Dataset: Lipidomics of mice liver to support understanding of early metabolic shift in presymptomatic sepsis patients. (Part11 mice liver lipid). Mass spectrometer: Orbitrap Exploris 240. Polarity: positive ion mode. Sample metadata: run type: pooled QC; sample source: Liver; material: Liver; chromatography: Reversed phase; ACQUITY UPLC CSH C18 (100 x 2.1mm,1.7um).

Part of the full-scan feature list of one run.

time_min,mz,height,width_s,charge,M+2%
4.73,297.082,4.2e6,6,-,-
4.73,281.051,2.5e6,6,-,-
4.73,308.025,2.2e6,6,-,-
4.73,227.022,2.2e6,6,-,-
4.74,802.246,4.3e6,5,-,-
4.74,746.193,3.1e6,6,-,-
4.74,227.451,3.0e6,5,-,-
4.74,315.093,2.1e6,3,-,-
4.75,817.259,4.8e6,7,-,-
4.75,778.351,4.2e6,6,-,-
4.76,827.244,3.3e6,5,-,-
4.76,227.447,2.7e6,6,-,-
4.77,801.159,3.9e6,8,1,-
4.77,761.210,3.7e6,6,-,-
4.79,670.467,5.2e6,5,1,-
4.80,704.212,3.3e6,16,-,-
4.81,838.560,1.7e6,4,-,-
4.81,613.164,1.3e6,16,-,-
4.84,913.196,1.7e6,5,1,40
4.84,912.197,1.6e6,5,-,-
4.85,573.126,1.4e6,5,-,-
4.85,557.152,1.1e6,2,-,-
4.85,580.228,1.1e6,4,1,-
4.85,839.562,6.9e5,3,-,-
4.85,448.118,4.1e5,5,-,-
4.86,614.162,1.0e6,14,-,-
4.86,376.313,6.9e5,5,-,-
4.87,751.619,8.5e5,5,1,-
4.88,828.553,1.3e6,7,-,-
4.90,728.142,4.0e5,6,-,-
4.90,822.237,3.9e5,7,-,-
4.90,655.103,3.8e5,4,-,-
4.90,751.151,3.6e5,4,-,-
4.91,783.109,5.3e6,6,1,67
4.91,788.196,2.8e6,4,1,-
4.91,764.108,7.7e5,3,-,-
4.91,630.193,6.3e5,43,-,-
4.91,767.135,5.4e5,5,-,-
4.91,787.201,3.7e5,5,-,-
4.92,804.226,2.4e6,5,-,-
